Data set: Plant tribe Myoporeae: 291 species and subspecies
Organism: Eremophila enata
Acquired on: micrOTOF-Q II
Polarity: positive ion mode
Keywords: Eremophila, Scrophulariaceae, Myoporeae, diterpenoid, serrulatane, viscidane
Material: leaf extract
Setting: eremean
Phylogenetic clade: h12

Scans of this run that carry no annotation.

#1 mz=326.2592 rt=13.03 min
Ion at 67.053, int. 35
Ion at 69.068, int. 23
Ion at 79.053, int. 35
Ion at 81.069, int. 90
Ion at 83.084, int. 38
Ion at 91.053, int. 13
Ion at 93.068, int. 45
Ion at 95.085, int. 100
Ion at 96.088, int. 14
Ion at 105.069, int. 22
Ion at 107.085, int. 83
Ion at 109.101, int. 90
Ion at 119.085, int. 31
Ion at 121.101, int. 49
Ion at 123.116, int. 50
Ion at 131.084, int. 13
Ion at 133.101, int. 31
Ion at 135.113, int. 49
Ion at 137.131, int. 19
Ion at 145.099, int. 16
Ion at 147.113, int. 26
Ion at 149.130, int. 31
Ion at 159.117, int. 21
Ion at 161.132, int. 18
Ion at 163.147, int. 12
Ion at 173.132, int. 14
Ion at 175.148, int. 14
Ion at 201.163, int. 15

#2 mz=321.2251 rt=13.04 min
Ion at 81.069, int. 19
Ion at 91.054, int. 10
Ion at 93.069, int. 13
Ion at 95.085, int. 38
Ion at 105.069, int. 24
Ion at 107.085, int. 18
Ion at 109.100, int. 18
Ion at 119.084, int. 15
Ion at 121.100, int. 11
Ion at 123.114, int. 7
Ion at 133.100, int. 100
Ion at 134.104, int. 11
Ion at 135.116, int. 31
Ion at 145.100, int. 10
Ion at 147.116, int. 22
Ion at 149.131, int. 9
Ion at 159.115, int. 11
Ion at 161.131, int. 16
Ion at 173.131, int. 20
Ion at 177.126, int. 7
Ion at 187.147, int. 9
Ion at 195.138, int. 10
Ion at 207.137, int. 20
Ion at 209.152, int. 6
Ion at 229.194, int. 7
Ion at 275.235, int. 13
Ion at 303.231, int. 39
Ion at 304.233, int. 9

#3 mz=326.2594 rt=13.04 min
Ion at 67.054, int. 30
Ion at 69.068, int. 26
Ion at 79.052, int. 25
Ion at 81.069, int. 82
Ion at 82.074, int. 10
Ion at 83.085, int. 38
Ion at 91.053, int. 17
Ion at 93.069, int. 45
Ion at 95.084, int. 100
Ion at 96.088, int. 10
Ion at 97.100, int. 18
Ion at 105.069, int. 25
Ion at 107.084, int. 51
Ion at 109.101, int. 65
Ion at 119.083, int. 28
Ion at 121.101, int. 52
Ion at 123.115, int. 46
Ion at 131.084, int. 11
Ion at 133.100, int. 34
Ion at 135.115, int. 39
Ion at 137.131, int. 20
Ion at 145.100, int. 19
Ion at 147.117, int. 19
Ion at 149.130, int. 23
Ion at 159.116, int. 13
Ion at 161.132, int. 10
Ion at 163.148, int. 16
Ion at 175.145, int. 10

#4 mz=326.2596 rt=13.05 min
Ion at 67.053, int. 28
Ion at 69.069, int. 28
Ion at 79.053, int. 32
Ion at 81.069, int. 85
Ion at 83.084, int. 34
Ion at 91.053, int. 20
Ion at 93.070, int. 53
Ion at 95.085, int. 100
Ion at 96.088, int. 16
Ion at 97.100, int. 14
Ion at 105.070, int. 28
Ion at 107.084, int. 58
Ion at 109.101, int. 76
Ion at 119.085, int. 35
Ion at 121.101, int. 49
Ion at 123.116, int. 50
Ion at 133.101, int. 28
Ion at 135.115, int. 42
Ion at 137.131, int. 21
Ion at 145.101, int. 15
Ion at 147.116, int. 20
Ion at 149.132, int. 25
Ion at 151.148, int. 12
Ion at 161.128, int. 17
Ion at 163.146, int. 20
Ion at 175.150, int. 12
Ion at 177.161, int. 10
Ion at 215.177, int. 12

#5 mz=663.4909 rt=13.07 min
Ion at 133.101, int. 4
Ion at 303.231, int. 41
Ion at 304.234, int. 11
Ion at 307.258, int. 6
Ion at 321.240, int. 31
Ion at 322.243, int. 7
Ion at 325.274, int. 100
Ion at 326.275, int. 25
Ion at 339.250, int. 10

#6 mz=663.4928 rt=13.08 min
Ion at 303.231, int. 37
Ion at 304.232, int. 12
Ion at 307.254, int. 6
Ion at 321.242, int. 29
Ion at 322.241, int. 7
Ion at 325.273, int. 100
Ion at 326.273, int. 18
Ion at 339.247, int. 4

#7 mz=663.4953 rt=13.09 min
Ion at 133.100, int. 3
Ion at 303.230, int. 49
Ion at 304.235, int. 11
Ion at 307.261, int. 5
Ion at 321.242, int. 30
Ion at 322.245, int. 7
Ion at 325.272, int. 100
Ion at 326.275, int. 23
Ion at 327.278, int. 3
Ion at 339.253, int. 8

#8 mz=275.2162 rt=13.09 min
Ion at 69.066, int. 6
Ion at 77.037, int. 6
Ion at 79.049, int. 11
Ion at 81.068, int. 25
Ion at 83.083, int. 9
Ion at 91.052, int. 27
Ion at 93.067, int. 22
Ion at 95.082, int. 20
Ion at 105.068, int. 15
Ion at 107.083, int. 19
Ion at 109.103, int. 6
Ion at 111.105, int. 6
Ion at 119.085, int. 6
Ion at 121.109, int. 6
Ion at 133.101, int. 9
Ion at 135.116, int. 100
Ion at 136.114, int. 10
Ion at 149.128, int. 9
Ion at 159.116, int. 46
Ion at 160.125, int. 5
Ion at 161.131, int. 12
Ion at 163.146, int. 7
Ion at 175.148, int. 8
Ion at 176.149, int. 6
Ion at 191.142, int. 7
Ion at 203.177, int. 6
Ion at 217.201, int. 11
Ion at 257.214, int. 8

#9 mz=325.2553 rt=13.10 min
Ion at 67.053, int. 26
Ion at 69.070, int. 20
Ion at 79.053, int. 32
Ion at 81.068, int. 100
Ion at 83.084, int. 35
Ion at 91.053, int. 17
Ion at 93.069, int. 49
Ion at 95.085, int. 97
Ion at 96.088, int. 11
Ion at 97.099, int. 10
Ion at 105.068, int. 28
Ion at 107.085, int. 45
Ion at 109.100, int. 83
Ion at 110.103, int. 10
Ion at 119.084, int. 27
Ion at 121.099, int. 53
Ion at 123.116, int. 53
Ion at 131.083, int. 12
Ion at 133.099, int. 34
Ion at 134.102, int. 11
Ion at 135.115, int. 35
Ion at 137.130, int. 16
Ion at 145.100, int. 18
Ion at 147.116, int. 21
Ion at 149.130, int. 27
Ion at 161.131, int. 16
Ion at 163.145, int. 18
Ion at 175.145, int. 11

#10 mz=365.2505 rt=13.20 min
Ion at 69.067, int. 14
Ion at 81.069, int. 46
Ion at 83.085, int. 15
Ion at 93.070, int. 19
Ion at 95.085, int. 100
Ion at 105.069, int. 14
Ion at 107.084, int. 55
Ion at 109.099, int. 84
Ion at 121.100, int. 56
Ion at 123.114, int. 32
Ion at 131.084, int. 17
Ion at 133.099, int. 35
Ion at 135.117, int. 38
Ion at 147.114, int. 26
Ion at 149.096, int. 27
Ion at 149.133, int. 29
Ion at 159.112, int. 33
Ion at 161.134, int. 26
Ion at 163.143, int. 29
Ion at 175.144, int. 38
Ion at 177.174, int. 14
Ion at 185.138, int. 15
Ion at 199.149, int. 22
Ion at 269.217, int. 50
Ion at 270.226, int. 15
Ion at 287.236, int. 29
Ion at 288.241, int. 15
Ion at 305.243, int. 23

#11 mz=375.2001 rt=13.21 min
Ion at 67.053, int. 25
Ion at 83.050, int. 30
Ion at 84.050, int. 9
Ion at 95.049, int. 100
Ion at 96.050, int. 8
Ion at 107.084, int. 16
Ion at 119.085, int. 11
Ion at 121.105, int. 8
Ion at 133.097, int. 13
Ion at 147.115, int. 8
Ion at 175.146, int. 16
Ion at 177.134, int. 15
Ion at 191.144, int. 28
Ion at 201.123, int. 43
Ion at 202.130, int. 16
Ion at 219.128, int. 9
Ion at 227.172, int. 10
Ion at 229.117, int. 8
Ion at 269.189, int. 12
Ion at 270.185, int. 9
Ion at 279.174, int. 9
Ion at 299.202, int. 9
Ion at 302.181, int. 11
Ion at 315.050, int. 9
Ion at 315.194, int. 28
Ion at 345.056, int. 15
Ion at 360.080, int. 26
Ion at 361.085, int. 10

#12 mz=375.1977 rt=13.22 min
Ion at 67.053, int. 20
Ion at 69.067, int. 7
Ion at 81.067, int. 12
Ion at 83.048, int. 67
Ion at 95.049, int. 100
Ion at 95.083, int. 21
Ion at 97.101, int. 7
Ion at 109.060, int. 6
Ion at 109.104, int. 11
Ion at 113.093, int. 18
Ion at 119.082, int. 9
Ion at 123.038, int. 6
Ion at 133.098, int. 22
Ion at 173.131, int. 14
Ion at 177.125, int. 7
Ion at 191.143, int. 15
Ion at 201.125, int. 66
Ion at 202.124, int. 10
Ion at 203.137, int. 7
Ion at 219.131, int. 6
Ion at 221.147, int. 6
Ion at 241.194, int. 13
Ion at 287.199, int. 8
Ion at 297.179, int. 17
Ion at 315.196, int. 33
Ion at 345.057, int. 12
Ion at 346.066, int. 8
Ion at 360.094, int. 29
